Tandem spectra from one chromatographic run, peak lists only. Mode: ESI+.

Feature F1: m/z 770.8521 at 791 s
(90.9772,693)
(129.9877,138)
(152.0922,50)
(158.9643,635)
(173.1343,44)
(226.9516,999)
(260.1648,52)
(265.9621,92)
(303.3072,64)
(303.3409,96)
(345.1933,52)
(362.9273,92)
(371.1611,204)

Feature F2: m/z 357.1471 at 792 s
(59.9654,53)
(62.0245,50)
(200.1148,53)
(216.9599,436)
(303.3194,131)
(357.1472,999)

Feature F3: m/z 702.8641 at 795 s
(59.9171,32)
(80.9485,38)
(82.9457,34)
(84.9871,31)
(90.9772,701)
(129.9881,150)
(158.9641,608)
(226.9518,999)
(362.9277,67)
(371.1649,84)

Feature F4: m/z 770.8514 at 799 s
(80.9485,66)
(90.9771,573)
(129.9878,149)
(134.9203,34)
(148.1219,34)
(158.9640,583)
(185.8817,37)
(226.9514,999)
(265.9604,48)
(294.9396,47)
(295.2120,40)
(303.3269,113)
(362.9268,75)
(368.3047,43)
(371.1620,140)
(524.9149,39)
(605.1934,38)

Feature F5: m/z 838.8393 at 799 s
(80.9483,65)
(90.9770,400)
(96.0293,49)
(129.9878,140)
(135.0167,42)
(158.9642,527)
(226.9514,999)
(265.9619,89)
(294.9380,106)
(303.3261,51)
(362.9242,129)
(371.1613,89)

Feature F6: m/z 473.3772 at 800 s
(57.0705,48)
(74.0970,999)
(218.9045,170)

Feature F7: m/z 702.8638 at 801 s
(64.9777,34)
(80.9483,31)
(90.9772,680)
(129.9877,141)
(158.9643,574)
(226.9517,999)
(301.9866,44)
(371.1628,106)

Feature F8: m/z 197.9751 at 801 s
(53.9069,46)
(62.9824,999)
(85.9982,152)
(90.9771,85)
(129.9877,695)
(142.1593,361)

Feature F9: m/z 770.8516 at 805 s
(74.0970,49)
(80.9485,44)
(90.9772,668)
(129.9877,155)
(158.9642,560)
(216.9235,53)
(226.9518,999)
(265.9628,66)
(302.1013,39)
(303.3255,71)
(339.0094,37)
(362.9259,64)
(371.1637,93)
(512.9203,48)
(567.9625,41)
(730.3003,37)

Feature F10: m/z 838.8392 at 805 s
(63.0335,46)
(67.9660,46)
(78.0757,44)
(90.9771,482)
(129.9882,133)
(158.9642,533)
(226.9515,999)
(265.9643,77)
(362.9263,160)
(430.9135,54)

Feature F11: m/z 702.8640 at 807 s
(74.0971,45)
(79.0442,32)
(80.9481,40)
(90.9772,713)
(129.9878,122)
(158.9643,621)
(197.9742,38)
(226.9265,42)
(226.9517,999)
(245.0800,34)
(255.9386,35)
(265.9636,66)
(362.9257,43)
(371.1623,111)

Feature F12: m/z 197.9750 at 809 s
(50.9406,49)
(57.0707,50)
(62.9824,999)
(66.0450,41)
(69.0706,50)
(85.9980,113)
(90.9772,87)
(129.9877,816)
(142.1592,415)

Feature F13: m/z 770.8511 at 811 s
(83.9964,41)
(90.9772,596)
(129.9878,134)
(158.9642,516)
(226.9514,999)
(236.9867,49)
(265.9622,49)
(277.2780,45)
(362.9272,104)
(371.1635,119)
(558.3196,39)
(600.8682,43)

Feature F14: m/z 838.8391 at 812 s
(90.9772,426)
(129.9882,120)
(155.1579,41)
(158.9645,459)
(216.9221,47)
(218.9576,107)
(218.9821,89)
(226.9520,999)
(265.9635,79)
(294.9405,69)
(362.9265,133)
(395.8685,52)
(430.9140,69)

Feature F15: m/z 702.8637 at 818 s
(62.9822,36)
(89.9359,38)
(90.9772,768)
(129.9876,117)
(158.9642,649)
(226.9515,999)
(265.9625,46)
(303.3132,51)
(303.3471,43)
(362.9266,71)
(371.1600,78)
(614.2275,35)

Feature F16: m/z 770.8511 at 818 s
(90.9772,617)
(129.9880,155)
(133.8376,47)
(158.9642,645)
(202.1787,37)
(226.9517,999)
(255.9346,56)
(265.9629,113)
(294.9377,57)
(362.9272,90)
(371.1630,113)
(637.1439,46)

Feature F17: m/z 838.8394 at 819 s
(74.0968,74)
(90.9773,506)
(129.9875,181)
(150.8391,45)
(158.9643,477)
(221.0706,51)
(226.9515,999)
(265.9614,83)
(338.0334,45)
(362.9253,150)
(371.1617,72)
(405.2091,52)
(412.1332,53)
(662.3665,48)

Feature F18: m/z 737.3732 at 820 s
(57.0707,51)
(74.0970,428)
(75.1005,59)
(81.9283,39)
(98.0649,33)
(99.0661,31)
(142.9379,41)
(253.2971,35)
(303.3403,55)
(451.2245,36)
(617.4243,272)
(737.3724,999)

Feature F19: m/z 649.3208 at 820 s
(64.3653,29)
(72.1451,53)
(84.8410,29)
(96.5914,31)
(98.3491,28)
(129.1845,33)
(149.7694,31)
(176.5545,32)
(224.5304,36)
(529.3721,183)
(649.3233,999)

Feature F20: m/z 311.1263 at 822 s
(142.9386,999)
(184.8891,44)
(303.3439,46)
(311.1259,442)

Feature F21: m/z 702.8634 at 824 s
(74.0967,42)
(80.9479,34)
(90.9771,790)
(129.9874,111)
(158.9641,611)
(226.9260,54)
(226.9514,999)
(265.9612,46)
(294.9402,33)
(303.3265,85)
(362.9270,48)
(371.1607,87)

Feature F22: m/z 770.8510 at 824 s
(90.9772,705)
(96.1344,35)
(113.1240,37)
(129.9875,153)
(158.9641,600)
(186.9999,34)
(226.9517,999)
(265.9616,46)
(303.3130,76)
(303.3466,66)
(355.3381,39)
(362.9274,123)
(371.1609,71)
(495.9448,35)
(697.8495,38)

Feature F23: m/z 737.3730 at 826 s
(74.0971,215)
(81.9285,42)
(86.0338,37)
(89.8940,33)
(107.0550,25)
(216.9086,257)
(303.3185,56)
(303.3529,35)
(449.2332,30)
(617.4185,205)
(737.3712,999)

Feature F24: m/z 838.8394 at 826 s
(74.0971,46)
(90.9771,544)
(110.8462,44)
(129.9879,113)
(135.1529,39)
(158.9642,540)
(226.9515,999)
(265.9646,51)
(362.9266,145)
(445.6743,42)
(697.1756,43)

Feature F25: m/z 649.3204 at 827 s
(79.0114,44)
(204.8571,51)
(292.1503,44)
(298.0953,49)
(529.3674,199)
(583.3571,51)
(649.3177,999)

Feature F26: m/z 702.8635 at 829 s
(90.9771,594)
(129.9878,115)
(158.9642,497)
(226.9515,999)
(265.9629,52)
(294.9394,32)
(362.9258,50)
(371.1625,62)

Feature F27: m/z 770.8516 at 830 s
(78.9858,30)
(90.9772,620)
(129.9874,134)
(158.9642,498)
(226.9516,999)
(251.2531,31)
(265.9626,50)
(304.9728,42)
(362.9263,112)
(371.1617,110)

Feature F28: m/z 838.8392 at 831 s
(80.9484,51)
(90.9771,526)
(129.9877,181)
(156.8018,42)
(158.9642,576)
(226.9517,999)
(265.9618,85)
(294.9419,60)
(303.3181,103)
(362.9250,171)
(371.1643,55)
(430.9170,67)

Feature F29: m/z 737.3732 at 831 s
(52.8996,40)
(74.0968,250)
(140.9462,46)
(222.0455,53)
(222.0673,80)
(303.3318,46)
(423.2766,43)
(455.3607,128)
(456.3629,166)
(457.3744,66)
(458.3783,136)
(617.4241,243)
(708.3677,43)
(737.3749,999)

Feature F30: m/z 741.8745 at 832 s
(74.0970,81)
(90.8727,60)
(90.9770,411)
(129.9877,999)
(158.9640,339)
(165.8262,71)
(190.8695,60)
(197.9755,126)
(226.9516,460)
(265.9619,699)
(425.4989,58)
(540.7708,58)

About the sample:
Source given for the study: environmental samples
Acquired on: Q Exactive HF
Preparation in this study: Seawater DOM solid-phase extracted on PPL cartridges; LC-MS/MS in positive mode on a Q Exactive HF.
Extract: PPL solid-phase extraction
Method: LC-MS/MS positive mode, Q Exactive HF
Material: seawater dissolved organic matter
Setting: incubation experiment E2
Project: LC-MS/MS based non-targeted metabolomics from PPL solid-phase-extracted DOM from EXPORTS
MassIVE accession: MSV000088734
